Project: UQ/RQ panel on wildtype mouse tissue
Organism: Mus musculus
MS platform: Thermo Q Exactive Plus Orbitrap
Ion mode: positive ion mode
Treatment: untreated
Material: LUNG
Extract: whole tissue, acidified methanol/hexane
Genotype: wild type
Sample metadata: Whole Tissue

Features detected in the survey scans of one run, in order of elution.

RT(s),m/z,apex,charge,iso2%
493,774.431,1.8e4,-,-
494,842.681,1.7e4,-,-
494,814.658,1.6e4,-,-
494,880.615,1.5e4,-,-
494,924.766,2.2e4,-,-
494,914.736,2.3e4,-,-
494,702.537,1.7e4,-,-
494,792.567,1.5e4,-,-
494,737.553,2.4e4,-,-
494,941.738,1.7e4,-,-
494,837.592,1.5e4,-,-
494,934.697,2.5e4,-,-
494,915.715,2.2e4,-,-
494,889.658,2.2e4,-,-
494,845.619,2.0e4,-,-
494,688.524,2.0e4,-,-
494,635.454,1.7e4,-,-
494,842.686,1.6e4,-,-
495,927.709,3.0e4,1,-
495,774.448,2.5e4,-,-
495,687.384,2.2e4,-,-
495,880.610,2.1e4,-,-
495,605.519,2.0e4,-,-
495,940.746,1.9e4,-,-
495,787.590,1.7e4,-,-
495,732.553,1.7e4,-,-
495,817.608,1.6e4,-,-
495,944.722,1.5e4,-,-
495,731.549,1.5e4,-,-
495,871.726,2.9e4,-,-
495,918.707,2.6e4,-,-
495,638.617,2.4e4,-,-
495,649.442,2.3e4,1,-
495,899.744,2.2e4,-,-
495,837.582,1.8e4,-,-
495,813.619,1.5e4,-,-
495,767.529,1.5e4,-,-
495,940.759,1.8e4,-,-
495,635.465,1.8e4,-,-
495,906.847,1.5e4,1,-
495,810.550,1.5e4,-,-
496,702.534,1.5e4,-,-
496,679.472,2.2e4,-,-
496,817.609,1.8e4,-,-
496,902.691,1.6e4,-,-
496,864.628,1.6e4,-,-
496,793.563,1.5e4,-,-
496,814.660,1.7e4,-,-
497,621.439,2.8e4,-,-
497,605.415,2.7e4,-,-
497,905.650,2.5e4,-,-
497,626.404,2.2e4,-,-
497,840.684,1.8e4,-,-
497,945.726,1.7e4,-,-
497,846.624,1.6e4,-,-
497,901.692,1.6e4,-,-
497,872.733,1.5e4,-,-
497,841.682,2.3e4,1,68
497,839.644,1.5e4,-,-
497,951.671,2.2e4,-,-
497,799.574,2.0e4,-,-
497,731.408,1.7e4,-,-
497,610.609,2.8e4,1,-
497,701.400,1.9e4,-,-
497,778.573,1.7e4,-,-
497,770.611,1.5e4,-,-
497,737.549,2.4e4,-,-
497,861.622,2.0e4,-,-
497,855.640,2.0e4,-,-
497,929.693,2.0e4,-,-
497,638.604,1.9e4,-,-
497,924.785,1.7e4,-,-
497,906.653,1.7e4,-,-
497,633.452,1.5e4,-,-
498,840.663,1.5e4,-,-
498,731.545,1.6e4,-,-
498,881.656,4.2e4,-,-
498,905.644,3.4e4,-,-
498,898.761,3.1e4,-,-
498,914.736,3.1e4,-,-
498,863.617,3.0e4,-,-
498,861.612,2.6e4,-,-
498,949.654,2.5e4,-,-
498,925.713,2.5e4,-,-
498,941.727,2.4e4,-,-
498,857.667,2.3e4,-,-
498,899.731,2.1e4,-,-
498,776.571,2.1e4,-,-
498,817.599,2.0e4,-,-
498,813.615,2.0e4,-,-
498,773.561,1.8e4,-,-
498,658.511,1.7e4,-,-
498,800.577,1.7e4,-,-
498,932.684,1.6e4,-,-
498,810.551,1.6e4,-,-
498,818.592,1.6e4,-,-
498,743.433,1.6e4,-,-
498,866.693,2.1e4,-,-
499,707.478,2.1e4,-,-
499,677.471,2.0e4,-,-
499,614.490,1.7e4,-,-
499,751.523,1.7e4,-,-
499,865.682,2.7e4,-,-
499,899.752,1.9e4,-,-
499,847.635,1.6e4,-,-
499,793.570,1.6e4,-,-
499,605.519,2.2e4,-,-
499,605.425,2.1e4,1,-
500,863.616,2.8e4,-,-
500,649.438,2.2e4,-,-
500,925.709,2.2e4,-,-
500,841.687,2.1e4,1,-
500,928.714,2.0e4,-,-
500,952.699,1.6e4,-,-
500,817.471,4.1e4,-,-
500,882.664,3.6e4,-,-
500,934.697,3.0e4,-,-
500,858.671,2.7e4,-,-
500,887.704,2.6e4,-,-
500,941.733,2.6e4,-,-
500,951.684,2.5e4,-,-
500,699.398,2.5e4,-,-
500,670.423,2.1e4,-,-
500,836.575,2.0e4,-,-
500,747.528,2.0e4,-,-
500,839.653,1.9e4,-,-
500,820.603,1.7e4,-,-
500,840.677,1.7e4,-,-
500,862.605,1.7e4,-,-
500,721.495,1.6e4,-,-
500,785.575,1.6e4,-,-
500,683.438,1.5e4,1,-
500,723.509,1.6e4,-,-
500,837.580,1.7e4,-,-
501,923.775,3.7e4,-,-
501,841.678,2.5e4,-,-
501,743.436,1.5e4,-,-
501,716.554,1.6e4,-,-
501,732.554,1.8e4,-,-
501,683.433,1.5e4,-,-
501,792.570,1.7e4,-,-
501,829.624,1.5e4,-,-
501,788.605,1.5e4,-,-
502,649.438,2.4e4,-,-
502,619.431,2.1e4,-,-
502,967.678,1.5e4,-,-
502,693.465,1.9e4,-,-
502,926.704,1.5e4,-,-
502,841.691,1.5e4,-,-
502,925.714,1.9e4,-,-
502,635.467,1.6e4,-,-
502,929.713,1.5e4,-,-
502,838.596,1.5e4,-,-
503,649.445,2.2e4,-,-
503,889.652,1.7e4,-,-
503,813.607,1.5e4,-,-
503,619.437,2.1e4,-,-
503,757.452,1.6e4,-,-
503,760.577,1.5e4,-,-
504,723.515,1.7e4,1,-
504,940.741,1.7e4,-,-
504,778.569,1.7e4,1,-
504,727.465,1.8e4,-,-
504,866.689,1.7e4,-,-
504,817.593,1.6e4,-,-
504,872.729,1.5e4,-,-
504,640.590,1.7e4,-,-
504,855.638,1.6e4,-,-
504,949.661,2.2e4,-,-
504,799.576,1.8e4,-,-
504,688.525,2.1e4,-,-
504,839.649,1.6e4,-,-
505,865.673,2.0e4,-,-
505,610.609,3.0e4,-,-
505,905.647,2.5e4,-,-
505,679.478,2.3e4,-,-
505,638.618,1.7e4,1,-
505,837.586,1.6e4,-,-
505,814.646,1.6e4,-,-
505,614.494,1.5e4,-,-
505,950.666,1.5e4,-,-
505,934.700,2.7e4,-,-
505,677.479,2.1e4,-,-
505,813.618,1.8e4,-,-
505,943.727,1.7e4,-,-
505,880.602,1.6e4,-,-
505,640.595,1.5e4,-,-
506,750.532,1.6e4,-,-
506,926.696,1.6e4,-,-
506,943.720,2.2e4,1,-
506,925.704,2.2e4,-,-
506,889.647,2.1e4,-,-
506,855.651,1.9e4,-,-
506,614.484,1.8e4,-,-
506,699.395,1.6e4,-,-
506,887.710,2.2e4,-,-
506,953.722,1.8e4,-,-
506,732.556,1.5e4,-,-
507,889.665,1.7e4,-,-
507,638.604,2.2e4,1,-
